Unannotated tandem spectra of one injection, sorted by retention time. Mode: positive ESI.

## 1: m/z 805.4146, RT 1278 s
**++++, over 50%** 805.4136
**+, up to 5%** 198.9654 270.9853 286.9812 329.0283 555.2204 577.2051

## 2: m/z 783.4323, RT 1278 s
**++++, over 50%** 557.4167
**+++, 20 to 50%** 558.4197
**++, 5 to 20%** 164.9206 232.9079 325.2353 347.2186 551.2488 559.4215 573.2335 783.4322

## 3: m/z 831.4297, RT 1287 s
**++++, over 50%** 831.4310
**+, up to 5%** 329.0283 577.2095 581.2358 603.4589

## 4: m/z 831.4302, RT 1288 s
**++++, over 50%** 831.4297
**+, up to 5%** 270.9862 329.0281 577.2051 581.2349 603.4592

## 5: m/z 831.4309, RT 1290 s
**++++, over 50%** 831.4293
**++, 5 to 20%** 329.0290
**+, up to 5%** 270.9861 577.2039 603.4574

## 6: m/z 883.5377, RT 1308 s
**++++, over 50%** 883.5392
**+, up to 5%** 97.0282

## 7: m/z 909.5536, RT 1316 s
**++++, over 50%** 909.5557
**+, up to 5%** 362.9263

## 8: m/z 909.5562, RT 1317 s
**++++, over 50%** 909.5544
**++, 5 to 20%** 362.9261
**+, up to 5%** 226.9522

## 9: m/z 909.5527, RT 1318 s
**++++, over 50%** 909.5537
**++, 5 to 20%** 90.9767 430.9139 771.6465

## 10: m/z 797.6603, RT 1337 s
**++++, over 50%** 797.6642
**++, 5 to 20%** 543.4400
**+, up to 5%** 521.4565

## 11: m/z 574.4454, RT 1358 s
**++++, over 50%** 574.4448
**+, up to 5%** 334.2361

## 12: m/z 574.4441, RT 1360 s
**++++, over 50%** 574.4446
**++, 5 to 20%** 334.2369

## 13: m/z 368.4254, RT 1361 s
**++++, over 50%** 368.4254

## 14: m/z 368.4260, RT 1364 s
**++++, over 50%** 368.4250

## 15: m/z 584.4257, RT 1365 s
**++++, over 50%** 584.4261
**++, 5 to 20%** 342.2021
**+, up to 5%** 343.2068

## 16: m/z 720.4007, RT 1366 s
**++++, over 50%** 584.4265
**+++, 20 to 50%** 585.4296
**++, 5 to 20%** 342.2028 343.2059 586.4332 652.4135

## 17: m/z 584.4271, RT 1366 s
**++++, over 50%** 584.4256
**++, 5 to 20%** 342.2020
**+, up to 5%** 120.0040 298.2375 343.2047

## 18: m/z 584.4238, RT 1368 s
**++++, over 50%** 584.4260
**++, 5 to 20%** 342.2021
**+, up to 5%** 343.2044

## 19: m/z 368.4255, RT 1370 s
**++++, over 50%** 368.4256
**+, up to 5%** 60.0810

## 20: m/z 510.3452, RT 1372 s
**++++, over 50%** 510.3450

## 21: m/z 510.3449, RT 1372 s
**++++, over 50%** 510.3449

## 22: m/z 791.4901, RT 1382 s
**++++, over 50%** 723.5011
**+++, 20 to 50%** 724.5040
**++, 5 to 20%** 725.5060

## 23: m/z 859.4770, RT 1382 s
**++++, over 50%** 723.5017
**+++, 20 to 50%** 724.5041
**++, 5 to 20%** 725.5083 857.4445

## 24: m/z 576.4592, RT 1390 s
**++++, over 50%** 576.4592
**+, up to 5%** 334.2344

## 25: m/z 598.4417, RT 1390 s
**++++, over 50%** 598.4427
**++, 5 to 20%** 356.2177
**+, up to 5%** 226.9523

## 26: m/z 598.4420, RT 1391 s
**++++, over 50%** 598.4413
**++, 5 to 20%** 356.2176
**+, up to 5%** 357.2207

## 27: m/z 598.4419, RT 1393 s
**++++, over 50%** 598.4427
**++, 5 to 20%** 356.2182

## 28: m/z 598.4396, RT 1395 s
**++++, over 50%** 598.4417
**++, 5 to 20%** 356.2182
**+, up to 5%** 226.9522

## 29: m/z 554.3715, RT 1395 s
**++++, over 50%** 554.3721
**++, 5 to 20%** 312.2536
**+, up to 5%** 76.0392 330.2633

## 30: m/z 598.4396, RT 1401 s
**++++, over 50%** 598.4405
**++, 5 to 20%** 356.2161
**+, up to 5%** 226.9513

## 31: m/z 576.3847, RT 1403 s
**++++, over 50%** 576.3834
**++, 5 to 20%** 334.2365

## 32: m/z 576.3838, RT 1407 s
**++++, over 50%** 576.3840 576.4589
**+++, 20 to 50%** 575.4124

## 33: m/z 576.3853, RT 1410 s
**++++, over 50%** 576.3839
**+, up to 5%** 265.9618

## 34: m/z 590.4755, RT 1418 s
**++++, over 50%** 590.4749
**++, 5 to 20%** 588.5510

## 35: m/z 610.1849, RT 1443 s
**++++, over 50%** 355.0699
**+++, 20 to 50%** 73.0467 221.0843 266.9992 281.0509 356.0700
**++, 5 to 20%** 147.0660 149.0447 207.0317 222.0840 239.0949 248.9886 250.9676 265.0186 268.9774 282.0512 285.0094 299.0616 357.0684 400.9850 415.0366

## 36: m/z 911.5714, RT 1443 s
**++++, over 50%** 911.5688
**++, 5 to 20%** 631.2525 632.2550 909.5494

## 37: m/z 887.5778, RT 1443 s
**++++, over 50%** 609.2689 885.5532 887.5657
**+++, 20 to 50%** 503.2433 610.2730
**++, 5 to 20%** 421.2370 433.2356 447.2166 460.2243 461.1961 462.2029 475.2117 476.2182 477.2260 488.2207 489.2253 504.2467 521.2543 591.2594 607.2542 608.2601 823.6761

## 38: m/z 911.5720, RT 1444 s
**++++, over 50%** 911.5710
**++, 5 to 20%** 909.5483
**+, up to 5%** 631.2538

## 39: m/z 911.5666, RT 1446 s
**++++, over 50%** 911.5688
**++, 5 to 20%** 909.5477
**+, up to 5%** 85.0281

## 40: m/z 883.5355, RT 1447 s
**++++, over 50%** 460.2248 503.2443 609.2715 883.5363
**+++, 20 to 50%** 447.2191 459.2178 475.2123 476.2220 488.2198 533.2551 593.2750 607.2549

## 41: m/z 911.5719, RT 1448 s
**++++, over 50%** 911.5711
**+, up to 5%** 657.3467 909.5493

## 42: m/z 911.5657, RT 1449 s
**++++, over 50%** 911.5712
**+, up to 5%** 73.0282

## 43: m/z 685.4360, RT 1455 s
**++++, over 50%** 685.4362

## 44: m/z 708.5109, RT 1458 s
**++++, over 50%** 327.0782 607.3915 663.4534
**+++, 20 to 50%** 551.3276 608.3937 664.4578
**++, 5 to 20%** 251.0468 328.0811 383.1397 384.1437 439.2041 495.2664 552.3311 665.4596
**+, up to 5%** 609.3977

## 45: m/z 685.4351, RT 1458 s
**++++, over 50%** 685.4351

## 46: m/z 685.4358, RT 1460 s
**++++, over 50%** 685.4353

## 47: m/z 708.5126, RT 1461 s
**++++, over 50%** 327.0783 607.3915 663.4528
**+++, 20 to 50%** 328.0813 551.3290 608.3942 664.4570
**++, 5 to 20%** 251.0466 383.1411 439.2043 495.2658 552.3322 609.3964 665.4619

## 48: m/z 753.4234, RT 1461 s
**++++, over 50%** 685.4363
**+++, 20 to 50%** 686.4395
**++, 5 to 20%** 94.0647 687.4426 751.5320

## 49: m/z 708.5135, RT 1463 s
**++++, over 50%** 327.0779 607.3906 663.4533
**+++, 20 to 50%** 551.3283 608.3936 664.4564
**++, 5 to 20%** 147.1170 251.0463 328.0807 383.1405 384.1436 439.2024 495.2663 496.2709 552.3282 609.3978 665.4620

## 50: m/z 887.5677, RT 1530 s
**++++, over 50%** 887.5667
**+++, 20 to 50%** 459.2174 460.2241
**++, 5 to 20%** 431.1856 432.1925 433.2385 434.2424 445.2017 446.2082 447.2171 461.2315 462.2353 473.2326 505.2230 533.2530 534.2568
**+, up to 5%** 417.2058 433.1998 445.2382 474.2379 487.2476 823.6785

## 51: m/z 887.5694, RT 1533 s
**++++, over 50%** 887.5684
**+++, 20 to 50%** 460.2250
**++, 5 to 20%** 431.1866 433.2389 445.2022 446.2077 447.2173 459.2181 461.2323 473.2333 505.2238 533.2549
**+, up to 5%** 432.1927 434.2444 445.2386 448.2226 462.2374 474.2389 487.2494 506.2262 519.2386 534.2579

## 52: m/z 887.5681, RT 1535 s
**++++, over 50%** 887.5695
**++, 5 to 20%** 431.1862 433.2388 445.2033 446.2102 447.2178 459.2184 460.2250 461.2322 473.2341 505.2224 533.2549 885.5566
**+, up to 5%** 419.2241 431.2216 432.1930 434.2449 448.2222 462.2377 474.2401 487.2523 823.6815

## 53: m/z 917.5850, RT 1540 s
**++++, over 50%** 465.2286 503.2443 885.5534 917.5793
**+++, 20 to 50%** 466.2320 491.2074 504.2477 639.2822 886.5565
**++, 5 to 20%** 420.2316 421.2360 447.2177 479.2440 488.2203 492.2123 521.2551 537.2487 579.2594 607.2559 640.2851 849.6943 887.5605

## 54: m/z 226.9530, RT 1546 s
**++++, over 50%** 90.9767
**++, 5 to 20%** 162.9929 172.9886
**+, up to 5%** 164.9919

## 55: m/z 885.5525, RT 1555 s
**++++, over 50%** 885.5505
**+++, 20 to 50%** 459.2170 460.2240
**++, 5 to 20%** 431.1853 432.1912 433.2371 434.2428 445.2014 445.2379 446.2076 447.2156 461.2313 462.2358 473.2322 474.2379 487.2480 505.2230 575.2645
**+, up to 5%** 417.2046 431.2217 432.2281 576.2672

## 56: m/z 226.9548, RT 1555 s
**++++, over 50%** 90.9766
**++, 5 to 20%** 162.9931 164.9909 172.9888
**+, up to 5%** 158.9656

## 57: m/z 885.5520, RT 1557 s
**++++, over 50%** 885.5523
**+++, 20 to 50%** 460.2242
**++, 5 to 20%** 431.1868 432.1924 433.2382 445.2022 445.2375 446.2087 447.2169 459.2173 461.2318 462.2363 473.2331 474.2393 505.2233 575.2665
**+, up to 5%** 417.2081 419.2224 434.2434 446.2437 487.2487 576.2680

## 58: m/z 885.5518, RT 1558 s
**++++, over 50%** 885.5519
**+++, 20 to 50%** 459.2178 460.2245 461.2313
**++, 5 to 20%** 417.2073 419.2225 431.1864 432.1918 433.2377 434.2432 445.2024 445.2386 446.2081 447.2170 462.2364 473.2334 487.2494 505.2233 575.2646
**+, up to 5%** 432.2292 448.2207 474.2372

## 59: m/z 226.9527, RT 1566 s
**++++, over 50%** 90.9768
**++, 5 to 20%** 162.9931 172.9884
**+, up to 5%** 164.9920

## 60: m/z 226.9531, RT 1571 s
**++++, over 50%** 90.9768
**++, 5 to 20%** 162.9929 172.9891
**+, up to 5%** 62.9289

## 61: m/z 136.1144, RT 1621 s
**++++, over 50%** 136.1123
**++, 5 to 20%** 77.0388 120.0807 121.0885 134.0960
**+, up to 5%** 79.0546

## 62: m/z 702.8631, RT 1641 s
**++++, over 50%** 226.9519
**+++, 20 to 50%** 90.9768
**++, 5 to 20%** 158.9644 294.9396 362.9271 430.9134

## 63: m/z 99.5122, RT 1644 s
**++++, over 50%** 87.0040
**+++, 20 to 50%** 72.9372 77.9988 78.9990 81.9373 88.0042 97.0096
**++, 5 to 20%** 55.9342 57.9348 59.9302 74.9376 82.9964 89.0020 96.0093 98.0068
**+, up to 5%** 79.9962 83.9971

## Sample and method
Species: Pseudo-nitzschia multistriata
Mass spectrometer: Bruker Daltonics maXis series
Material: cell pellet endo-metabolites
Medium: artificial sea water
Project: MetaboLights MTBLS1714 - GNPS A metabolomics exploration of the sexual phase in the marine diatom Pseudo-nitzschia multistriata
